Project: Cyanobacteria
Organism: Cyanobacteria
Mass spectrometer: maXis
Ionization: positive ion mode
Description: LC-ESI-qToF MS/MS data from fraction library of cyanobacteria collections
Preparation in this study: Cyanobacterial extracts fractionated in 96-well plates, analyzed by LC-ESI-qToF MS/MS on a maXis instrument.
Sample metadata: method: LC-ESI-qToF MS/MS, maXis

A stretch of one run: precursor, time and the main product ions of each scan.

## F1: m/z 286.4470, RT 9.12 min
100.1096(4)|153.1230(4)|156.0993(5)|165.9940(5)|171.0072(4)|219.9954(6)|220.8639(4)|220.9339(5)|271.2390(5)|284.2919(100)

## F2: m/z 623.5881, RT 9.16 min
226.9464(20)|435.2252(21)|449.2299(25)|463.2148(45)|464.2174(28)|477.2249(33)|521.2431(23)|533.2622(44)|535.2276(21)|537.2496(26)|550.2572(100)|551.2618(77)|605.2814(27)|621.4057(23)

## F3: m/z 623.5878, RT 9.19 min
158.9635(38)|292.1468(30)|389.8555(30)|435.2133(31)|462.2043(40)|477.2273(45)|536.2421(29)|548.8206(37)|550.2549(45)|551.2601(100)|553.8618(28)|559.2335(48)|621.4147(31)|621.9020(33)

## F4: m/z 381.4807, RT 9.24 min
109.0982(100)|151.1131(66)|174.9325(53)|175.1379(64)|175.9525(55)|185.0218(52)|188.1012(72)|188.9753(52)|303.2635(57)|310.3770(60)|318.2363(61)|331.2083(64)|339.7874(58)|344.1514(64)

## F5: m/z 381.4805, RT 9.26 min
109.0991(100)|127.1120(31)|133.0886(28)|157.0855(33)|166.0967(26)|185.9976(26)|266.7777(27)|295.1892(27)|304.2625(32)|359.9919(31)|364.2783(36)|365.3370(50)|373.8074(31)|379.2953(33)

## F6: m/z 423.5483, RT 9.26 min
211.0603(44)|288.9215(100)|289.9107(40)|313.2056(46)|324.2600(53)|336.2101(37)|339.7070(39)|340.2060(48)|345.9109(44)|381.2981(36)|385.2423(55)|392.2766(41)|421.3686(48)

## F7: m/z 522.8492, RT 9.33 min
184.8862(49)|252.8808(28)|268.1046(26)|270.3170(100)|287.8673(29)|289.7034(32)|366.0150(30)|401.7669(27)|457.1109(31)|473.2248(28)|485.0365(31)|491.3541(29)|515.3426(31)|520.5760(28)

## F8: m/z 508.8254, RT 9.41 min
214.0241(67)|221.9647(47)|233.7892(51)|290.9234(50)|306.8869(100)|308.8862(49)|366.9096(62)|441.2045(59)|442.8737(49)|462.1867(49)|465.1859(84)|493.6628(66)|506.3520(49)|507.3195(58)

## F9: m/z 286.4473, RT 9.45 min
131.9932(36)|151.1445(42)|155.1755(37)|195.2487(41)|220.0361(52)|220.9290(88)|240.1725(43)|243.8840(43)|245.8924(41)|249.1386(41)|262.8942(44)|263.2719(38)|268.2981(45)|284.2922(100)

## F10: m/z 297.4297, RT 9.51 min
112.8943(7)|145.0453(6)|148.8368(8)|149.1331(7)|158.9641(7)|184.8968(9)|217.1649(7)|226.9516(7)|238.2706(7)|256.2611(100)|256.3110(6)|257.2639(17)|295.1744(7)|295.3044(7)

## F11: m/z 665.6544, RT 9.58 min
166.0885(26)|226.9486(93)|263.1299(31)|307.1526(28)|336.9281(33)|362.9179(54)|385.2289(26)|430.9212(33)|535.7126(27)|561.2837(27)|589.2814(100)|590.2769(43)|622.7500(27)|663.6196(26)

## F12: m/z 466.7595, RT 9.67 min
107.0812(43)|135.0488(34)|144.9830(50)|246.9920(38)|265.9715(39)|337.3958(41)|338.1930(45)|363.8633(36)|384.1600(43)|389.2271(36)|442.2043(37)|444.1898(37)|463.7798(100)|464.2495(37)

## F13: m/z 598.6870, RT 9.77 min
158.9812(52)|226.9553(100)|310.9201(42)|314.2339(42)|342.1163(43)|362.9221(45)|392.9424(46)|455.3260(46)|554.4664(43)|562.3940(56)|595.9273(66)|596.3785(74)|596.4215(43)|596.9244(64)

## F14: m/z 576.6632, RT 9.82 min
225.1066(35)|226.9515(38)|232.1314(36)|306.8984(51)|336.2531(31)|439.1430(32)|439.2573(39)|442.8679(30)|510.1388(31)|573.9019(100)|574.4029(40)|574.8361(41)|574.9025(64)|575.1542(31)

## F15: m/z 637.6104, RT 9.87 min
158.9650(21)|226.9467(21)|362.9265(18)|459.2209(20)|473.2290(21)|485.2221(19)|513.2162(24)|518.2279(19)|559.2704(100)|560.2729(56)|561.2731(29)|587.2665(29)|619.2909(63)|620.2911(34)

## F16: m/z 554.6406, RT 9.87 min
188.1064(68)|217.0833(53)|221.1301(57)|238.9013(49)|282.8929(86)|362.9250(52)|417.2367(60)|448.2636(63)|465.2516(54)|496.3292(51)|544.3836(65)|551.3362(55)|551.8978(100)|552.3981(62)

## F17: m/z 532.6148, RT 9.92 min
95.0796(39)|133.0813(38)|158.9617(51)|174.1382(46)|226.9453(100)|244.8546(56)|341.3546(35)|377.2302(43)|382.8507(36)|406.7474(38)|453.7923(60)|466.3070(36)|530.3744(52)|530.5195(47)

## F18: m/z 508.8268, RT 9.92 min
120.0857(87)|126.1031(100)|165.0848(77)|178.0725(81)|226.9431(71)|246.0797(75)|254.2843(87)|273.2077(81)|280.1880(83)|304.8901(75)|429.9758(75)|445.7847(81)|469.7896(73)|476.2723(87)

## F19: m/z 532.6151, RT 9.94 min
121.0624(26)|167.1287(30)|188.0979(56)|210.1184(28)|226.9474(100)|262.8719(28)|270.3181(28)|351.1886(29)|521.3550(32)|523.8557(30)|529.3171(46)|529.8835(38)|530.8101(34)|530.8873(36)

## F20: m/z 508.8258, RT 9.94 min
97.1023(47)|111.0396(41)|181.1231(44)|188.1006(58)|243.2818(41)|244.0676(41)|270.3115(59)|284.2897(56)|306.8939(100)|347.2806(48)|384.3903(42)|426.8172(44)|486.3606(48)|507.2932(42)

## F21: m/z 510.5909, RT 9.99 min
132.1377(4)|185.1328(5)|201.0950(4)|226.9510(8)|254.1359(5)|372.8076(5)|410.4770(5)|454.8090(5)|499.8604(4)|507.2975(4)|507.8097(4)|508.3331(8)|508.3690(7)|508.5822(100)

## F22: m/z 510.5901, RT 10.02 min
96.0855(6)|175.0930(6)|184.8864(7)|255.2757(7)|277.1559(8)|307.8964(7)|308.8958(7)|329.2411(10)|341.3405(6)|445.8570(6)|446.2814(7)|508.3275(9)|508.5799(100)|508.8188(8)

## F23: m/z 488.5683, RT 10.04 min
158.9608(46)|167.1748(39)|175.0162(36)|226.9507(100)|294.9426(42)|351.1919(37)|351.2237(38)|352.9167(39)|377.3045(39)|477.3376(58)|485.8029(39)|486.3029(45)|486.3562(70)|486.5038(39)

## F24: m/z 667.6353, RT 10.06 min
226.9520(100)|268.9489(39)|362.9272(51)|422.2429(51)|430.9065(53)|466.2303(45)|503.2423(84)|549.2812(39)|551.3077(44)|566.8942(43)|575.2673(42)|608.3793(58)|649.2985(65)|650.2983(42)

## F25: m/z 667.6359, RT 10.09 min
226.9501(97)|362.9211(48)|422.2415(57)|498.9043(29)|503.2455(71)|504.2461(31)|521.2885(30)|549.2812(100)|550.2826(44)|566.2888(98)|567.2913(73)|576.2739(47)|577.2751(29)|649.3054(37)

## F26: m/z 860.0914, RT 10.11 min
226.9492(15)|227.9563(8)|263.1142(5)|320.8645(7)|362.9227(9)|439.1682(5)|440.9045(6)|441.3336(100)|442.3370(44)|443.3405(11)|483.3905(5)|524.8404(5)|536.8376(6)|660.7889(6)

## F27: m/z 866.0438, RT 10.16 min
226.9507(100)|334.3183(34)|498.9047(50)|502.7105(35)|522.6041(44)|523.6190(41)|560.8895(34)|592.8251(35)|593.8116(34)|614.2488(36)|728.7947(52)|777.1180(33)|780.7722(34)|863.1380(34)

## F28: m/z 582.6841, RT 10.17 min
159.9686(93)|175.9521(98)|225.1124(89)|226.9497(89)|301.2151(100)|313.1871(91)|378.8940(82)|444.3116(100)|447.9133(80)|483.2501(93)|551.3268(94)|552.8275(82)|580.4215(87)|581.1451(93)

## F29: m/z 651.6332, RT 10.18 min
226.9525(43)|362.9169(33)|460.2116(28)|473.2310(36)|478.2299(27)|499.2300(33)|549.2875(37)|559.2652(100)|560.2690(37)|561.2839(29)|587.2629(40)|633.3016(88)|635.3008(34)|649.4503(28)

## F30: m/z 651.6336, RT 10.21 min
226.9524(28)|422.2378(12)|473.2280(21)|499.2003(10)|500.2095(13)|559.2683(100)|560.2697(58)|561.2747(24)|577.2909(11)|587.2670(37)|588.2745(14)|605.2798(21)|633.3043(66)|634.3090(34)

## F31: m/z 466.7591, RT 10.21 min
181.1551(65)|184.8913(72)|188.0513(70)|226.9490(68)|265.9583(92)|307.1385(68)|314.3463(100)|333.2165(72)|345.9763(75)|401.2361(68)|433.7508(70)|441.2923(70)|448.1655(73)|464.2895(68)

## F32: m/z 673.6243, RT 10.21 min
226.9500(81)|232.0946(52)|236.2386(45)|402.8439(61)|404.9171(47)|430.9092(100)|497.2193(46)|582.2422(46)|583.2894(53)|599.2551(94)|600.2596(62)|609.2517(67)|628.2542(47)|655.2741(70)

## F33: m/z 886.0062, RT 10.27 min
226.9483(7)|301.1412(3)|413.2650(32)|414.2697(11)|494.5634(85)|495.2984(100)|495.5664(29)|496.3029(42)|496.5728(7)|497.3036(8)

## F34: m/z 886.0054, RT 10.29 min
171.0067(3)|226.9475(6)|301.1437(5)|413.2637(37)|414.2645(10)|494.5649(100)|495.2990(74)|495.5678(43)|496.3020(27)|496.5732(12)|497.3100(5)

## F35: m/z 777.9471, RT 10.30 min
200.9477(41)|226.9500(100)|242.9279(44)|252.8742(45)|268.9684(42)|305.1749(42)|385.2323(56)|389.3177(43)|393.2986(43)|413.2715(81)|430.9144(59)|662.3691(49)|722.5318(41)|775.8643(44)

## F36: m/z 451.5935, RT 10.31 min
122.0957(7)|202.8591(7)|226.9535(6)|261.1359(6)|313.1695(6)|329.8258(9)|348.7691(8)|358.1811(7)|385.1774(9)|413.2655(100)|414.2621(13)|430.2236(6)|444.3959(8)|449.2450(6)

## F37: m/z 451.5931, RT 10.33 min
207.0928(8)|226.9464(22)|259.0315(12)|270.3088(9)|310.9136(9)|319.0427(9)|327.6619(9)|353.3106(10)|359.3465(9)|372.1587(10)|393.2030(9)|413.2657(100)|414.2717(19)|431.0050(10)

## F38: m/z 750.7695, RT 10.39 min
200.9482(10)|226.9426(9)|329.2412(11)|392.8952(9)|502.9875(8)|631.4291(10)|693.3469(14)|694.3665(8)|709.3819(100)|710.3866(72)|711.3809(82)|712.3826(43)|713.3942(15)|746.8496(17)

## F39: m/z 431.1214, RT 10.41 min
110.1042(8)|158.9624(21)|175.1480(8)|226.9493(100)|227.9482(14)|252.8806(7)|294.9400(7)|310.2851(6)|362.9252(11)|362.9567(7)|373.8485(8)|400.2883(7)|429.2585(7)|429.3081(11)

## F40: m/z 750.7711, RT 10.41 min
165.0925(5)|252.8838(4)|315.9749(5)|413.2711(8)|693.3454(9)|694.3571(7)|695.3514(5)|709.3806(100)|710.3805(31)|711.3768(43)|712.3808(18)|713.3874(5)|714.4200(6)|747.8408(8)

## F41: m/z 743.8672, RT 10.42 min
226.9509(80)|268.8445(55)|320.8534(55)|340.9760(55)|362.9264(100)|439.1592(57)|469.9294(74)|474.9401(68)|494.5522(64)|564.4763(73)|589.8629(55)|740.5281(75)|741.4882(86)|741.5432(60)

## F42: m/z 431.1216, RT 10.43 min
130.0551(8)|149.0215(7)|158.9601(32)|163.1019(8)|184.8825(12)|195.9920(7)|210.9991(6)|226.9513(100)|227.9519(10)|267.1313(7)|311.3166(6)|374.2759(8)|388.8545(8)|429.3127(9)

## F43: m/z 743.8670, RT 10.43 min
184.8862(35)|200.9479(100)|227.9485(36)|294.0102(43)|437.0396(35)|474.9187(33)|496.5768(34)|608.8882(61)|617.3152(36)|632.3735(62)|642.4124(41)|672.5018(34)|683.6155(35)|740.9185(39)

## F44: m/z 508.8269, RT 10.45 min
132.9852(36)|138.0671(30)|184.8918(36)|226.9499(36)|256.2962(57)|262.9174(31)|270.3150(43)|371.1649(51)|374.0686(33)|459.3988(38)|472.4812(35)|492.5154(32)|506.5560(55)|507.3261(100)

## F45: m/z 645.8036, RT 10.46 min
147.1210(88)|226.9478(86)|294.9393(58)|295.1136(71)|320.8628(82)|371.1649(55)|400.8187(54)|413.2792(55)|430.9194(54)|444.8618(63)|480.9876(57)|495.3234(57)|552.1080(70)|611.9275(100)

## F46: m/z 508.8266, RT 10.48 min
180.9573(51)|210.1100(46)|221.9030(42)|226.2456(51)|226.9500(67)|226.9914(51)|249.1705(44)|254.1555(44)|256.2971(100)|270.3053(59)|306.8971(78)|371.1579(55)|434.9128(47)|439.1513(46)

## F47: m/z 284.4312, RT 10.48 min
90.9541(100)|153.0146(57)|224.2388(58)|243.0990(62)|282.2773(72)

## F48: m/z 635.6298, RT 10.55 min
158.9629(37)|226.9502(73)|294.9388(14)|362.9264(77)|430.9143(100)|487.2430(15)|498.9045(19)|515.2468(11)|533.2534(12)|561.2877(61)|562.2890(23)|563.2999(24)|564.3017(20)|633.4056(12)

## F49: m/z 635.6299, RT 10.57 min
158.9627(24)|226.9505(70)|362.9258(67)|430.9133(100)|431.9144(10)|460.2079(10)|498.9013(26)|561.2862(58)|562.2902(16)|563.3009(13)|564.2993(13)|607.2956(11)|633.4116(23)|633.4998(13)

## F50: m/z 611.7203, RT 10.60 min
185.1294(47)|214.1553(55)|226.9548(69)|249.1290(53)|252.8835(53)|273.2008(42)|371.1637(53)|576.3743(45)|595.6998(46)|600.9419(70)|607.9664(43)|608.9404(100)|609.3306(46)|609.4431(69)

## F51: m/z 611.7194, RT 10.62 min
158.9645(72)|200.9496(86)|226.9499(83)|250.2487(57)|272.1958(54)|362.9226(70)|472.8986(72)|473.9014(79)|540.8806(100)|590.0661(56)|600.4354(62)|609.3447(93)|609.4405(93)|609.9613(87)

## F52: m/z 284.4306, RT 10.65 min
72.0105(91)|102.0882(93)|194.0138(100)|197.0186(87)|198.1906(85)|200.1957(94)|217.0832(100)|240.0712(93)|240.9167(81)|258.0873(81)|262.9883(80)|267.2877(98)|275.1257(80)|278.0206(81)

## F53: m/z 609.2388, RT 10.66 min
124.0960(89)|158.9626(90)|226.9641(61)|270.9763(60)|388.7253(60)|403.2443(67)|430.9192(80)|452.7823(63)|472.9001(97)|540.8816(100)|572.5568(63)|576.4102(73)|606.6760(60)|606.8817(61)

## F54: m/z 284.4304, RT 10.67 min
108.9569(92)|110.0918(69)|112.1136(92)|142.0868(70)|199.1693(74)|203.0831(80)|213.1666(72)|216.8896(79)|217.1104(74)|218.9224(74)|222.8672(72)|243.8770(74)|260.2818(77)|267.2810(100)

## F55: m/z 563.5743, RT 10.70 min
158.9631(20)|226.9503(67)|294.9373(24)|320.8646(11)|362.9263(100)|430.9109(68)|433.2381(13)|435.2438(10)|436.2440(9)|447.2173(11)|517.2574(10)|535.2952(17)|561.2925(11)|561.3965(20)

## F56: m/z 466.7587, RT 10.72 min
135.0051(87)|155.1088(79)|226.9524(71)|243.9466(79)|288.9183(70)|296.3350(75)|302.1554(76)|352.8131(100)|385.1712(71)|421.3677(76)|463.7931(67)|464.7842(79)|464.9594(70)|465.0323(65)

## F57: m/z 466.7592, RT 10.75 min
184.8890(41)|199.0571(50)|226.9492(54)|242.2832(100)|275.0233(39)|332.3895(45)|332.8177(56)|350.8162(54)|384.9761(45)|390.3747(46)|400.8026(53)|408.2502(38)|455.4663(50)|464.2974(47)

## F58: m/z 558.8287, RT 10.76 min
132.9851(44)|158.9625(65)|226.9510(67)|264.7175(45)|352.8951(64)|354.0923(51)|420.8925(44)|433.1997(99)|461.2324(76)|463.2963(45)|534.2498(64)|535.2662(100)|535.3094(77)|556.8635(46)

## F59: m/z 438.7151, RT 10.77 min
190.9081(43)|200.0996(32)|214.2572(27)|215.2486(34)|300.9629(26)|310.9022(26)|318.9316(34)|321.8735(42)|322.9024(26)|360.1380(30)|362.3338(30)|371.1652(100)|394.8094(27)|434.8997(27)

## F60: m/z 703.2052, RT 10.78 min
158.9627(23)|185.8179(11)|226.9490(97)|292.9328(11)|294.8567(10)|294.9387(16)|339.7866(11)|362.9265(30)|364.9258(12)|377.1915(12)|393.2177(10)|430.9120(100)|566.8875(22)|669.4654(13)

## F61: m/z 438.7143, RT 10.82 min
149.0227(46)|158.9602(41)|201.2130(55)|202.9865(39)|214.2514(95)|226.9523(38)|249.2047(48)|254.8716(42)|304.9769(40)|344.8522(39)|352.3939(42)|368.2869(40)|371.1631(100)|436.9727(48)

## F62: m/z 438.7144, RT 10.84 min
186.8881(61)|214.2529(39)|215.2603(40)|216.9169(36)|242.2896(88)|254.1415(36)|300.1005(39)|311.3760(38)|312.9862(35)|371.1592(100)|372.1708(61)|373.1567(36)|422.2907(39)|428.5164(35)

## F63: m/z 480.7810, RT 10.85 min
221.0941(38)|227.1229(35)|228.2731(33)|255.2784(35)|289.1885(45)|298.9228(28)|382.3447(43)|385.2371(38)|404.3991(33)|432.8977(29)|439.1257(31)|441.2928(100)|457.8510(34)|477.7063(28)

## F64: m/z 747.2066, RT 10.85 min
693.3475(4)|709.3798(100)|710.3835(36)|711.3792(23)

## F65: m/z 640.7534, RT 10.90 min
226.9480(78)|232.9051(38)|283.2618(66)|333.9403(43)|371.1627(38)|430.9176(57)|495.5800(46)|500.9097(38)|519.7519(47)|611.4258(100)|633.0917(40)|638.4645(73)|638.6890(53)|638.9780(39)

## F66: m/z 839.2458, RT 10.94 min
158.9639(31)|167.1776(8)|177.1312(9)|226.9489(100)|294.9475(12)|330.2415(8)|362.9243(14)|420.3306(9)|430.9101(35)|498.8990(14)|566.8845(34)|634.8705(14)|702.8566(41)|770.8610(20)

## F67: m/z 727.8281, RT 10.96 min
107.9643(10)|226.9497(65)|258.9316(12)|318.8785(11)|352.8088(13)|362.9236(16)|378.8165(11)|558.8320(11)|562.3607(10)|592.8060(15)|634.9299(11)|677.6456(12)|685.4331(100)|686.4354(55)

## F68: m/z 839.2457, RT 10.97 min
133.8423(9)|158.9623(25)|226.9501(100)|291.1989(9)|294.9391(14)|362.9210(17)|430.9124(13)|498.8940(16)|566.8912(46)|634.8688(12)|635.8932(13)|702.8660(29)|770.8607(20)|837.5603(15)

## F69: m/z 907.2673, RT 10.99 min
106.9515(11)|158.9631(11)|226.9489(100)|362.9231(30)|438.5031(10)|566.8795(13)|573.7942(10)|631.2449(10)|632.8503(11)|634.8787(23)|702.8600(20)|770.8525(30)|838.8511(13)|903.5682(10)

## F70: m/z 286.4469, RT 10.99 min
126.0897(23)|134.0148(20)|191.9955(22)|216.8307(20)|219.1987(30)|243.1295(18)|257.2478(69)|266.2797(28)|284.2904(100)|284.3570(38)

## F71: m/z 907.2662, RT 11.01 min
158.9610(23)|226.9496(100)|239.9292(11)|362.9261(35)|430.9138(16)|498.9076(11)|566.8883(14)|631.2355(18)|634.8853(22)|702.8605(23)|770.8473(29)|838.8377(12)|842.7181(10)|903.5531(11)

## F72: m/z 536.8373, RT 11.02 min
128.9523(54)|158.9635(100)|270.3181(55)|284.2937(66)|285.2965(61)|313.1342(50)|362.9250(87)|441.3022(54)|466.2342(60)|483.5344(61)|504.2994(71)|508.5533(59)|533.4952(51)|534.3643(54)

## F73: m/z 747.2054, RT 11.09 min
693.3447(6)|709.3805(100)|710.3829(31)|711.3806(17)

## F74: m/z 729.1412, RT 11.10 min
109.0442(9)|158.9626(9)|226.9500(21)|252.8774(16)|320.8644(13)|362.9308(10)|524.8187(16)|592.8134(9)|685.4353(100)|686.4366(44)|687.4425(16)|727.4531(16)|727.4878(11)|727.5637(8)

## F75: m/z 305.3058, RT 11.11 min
64.0160(45)|137.0891(44)|158.9627(100)|217.0978(41)|223.0871(43)|225.0081(57)|234.0147(45)|234.9745(52)|235.1258(74)|236.1289(47)|259.1623(43)|288.1443(44)|300.3590(44)|303.1114(52)

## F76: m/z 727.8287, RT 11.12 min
158.9613(11)|171.0588(7)|226.9481(20)|252.8720(13)|320.8622(7)|456.8289(9)|524.8219(13)|592.8035(7)|658.8005(7)|684.3807(7)|685.4344(100)|686.4443(43)|687.4355(16)|725.1486(7)

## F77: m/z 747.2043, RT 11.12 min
226.9486(5)|693.3475(7)|709.3817(100)|710.3836(43)|711.3815(26)

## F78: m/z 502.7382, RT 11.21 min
133.9785(37)|159.9691(37)|184.8887(100)|185.8891(47)|230.9239(45)|243.2484(45)|297.1274(37)|320.8572(52)|371.1562(57)|377.1503(43)|388.8582(49)|494.3681(37)|496.3077(45)|500.5240(98)

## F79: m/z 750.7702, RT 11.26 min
226.9490(6)|693.3545(4)|694.3426(3)|709.3812(100)|710.3820(44)|711.3806(43)|712.3832(15)|713.3865(4)

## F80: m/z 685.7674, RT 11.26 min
128.9570(26)|135.0536(28)|158.9624(49)|161.1538(28)|226.9515(44)|274.0343(32)|363.2644(32)|446.8784(30)|480.8201(30)|510.7910(39)|606.3845(25)|634.8704(26)|682.4876(27)|683.4322(100)

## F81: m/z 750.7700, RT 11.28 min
226.9482(11)|430.9109(4)|447.9052(3)|693.3564(5)|694.3500(4)|695.3535(5)|709.3798(100)|710.3842(40)|711.3821(60)|712.3826(14)|713.3863(4)|747.8454(5)

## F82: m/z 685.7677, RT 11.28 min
158.9601(65)|226.9487(100)|235.1330(41)|249.1105(43)|291.2224(38)|369.1926(47)|430.9108(35)|498.9055(65)|546.1807(40)|582.4683(41)|645.4871(45)|652.3959(47)|667.4952(39)|683.4299(72)

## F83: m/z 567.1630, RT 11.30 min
156.9876(6)|158.9627(28)|226.9486(100)|230.9349(6)|265.9632(8)|294.9367(21)|295.9458(8)|362.9237(81)|430.9140(74)|431.9145(13)|432.9210(10)|502.5227(7)|564.3075(8)|565.6073(10)

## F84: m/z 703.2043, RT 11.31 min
158.9636(36)|166.2063(11)|226.9489(61)|294.9326(14)|334.2959(11)|362.9255(36)|430.9108(100)|498.8985(22)|566.8827(22)|634.8782(13)|669.4604(19)|669.9700(16)|692.8169(12)|699.4854(13)

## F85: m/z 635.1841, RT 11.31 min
90.9756(12)|158.9624(39)|160.9639(13)|226.9492(100)|227.9511(9)|294.8666(10)|343.1395(10)|362.9254(66)|364.9283(10)|430.9130(33)|498.8912(18)|631.7841(9)|633.1652(9)|633.4197(14)

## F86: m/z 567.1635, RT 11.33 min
158.9623(44)|226.9508(72)|227.9502(12)|294.9375(52)|359.9460(11)|362.9241(100)|430.9131(52)|498.9032(27)|502.5105(11)|510.5750(12)|564.2982(13)|564.6038(11)|565.3235(15)|565.6027(15)

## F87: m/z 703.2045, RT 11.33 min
158.9618(39)|226.9513(78)|294.9395(31)|357.1804(12)|362.9217(37)|430.9118(100)|494.5617(12)|498.8978(22)|566.8879(27)|669.4606(20)|669.9754(16)|699.4803(14)|701.5161(17)|701.5610(12)

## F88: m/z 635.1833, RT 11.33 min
90.9788(9)|158.9623(29)|180.0751(9)|226.9492(100)|227.9508(14)|294.9374(16)|362.9261(88)|430.9111(52)|431.9178(19)|467.3696(10)|482.5348(17)|498.9050(20)|600.8749(11)|633.4170(12)

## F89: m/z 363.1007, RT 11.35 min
158.9163(9)|158.9626(63)|159.9641(5)|226.9508(100)|226.9953(5)|228.9521(7)|250.8717(5)|252.8751(10)|258.1645(4)|294.0280(5)|343.2294(4)|360.3182(8)|361.1508(7)|361.2378(4)

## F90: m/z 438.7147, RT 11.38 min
147.1329(37)|214.2478(41)|242.2822(100)|306.3756(38)|371.1571(41)|372.1751(45)|372.2308(42)|393.2811(36)|407.2173(49)|436.1000(34)|437.1145(37)

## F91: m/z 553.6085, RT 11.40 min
441.2145(12)|497.2781(100)|498.2801(46)|499.2818(10)|550.6297(6)|551.3483(6)|551.6317(4)
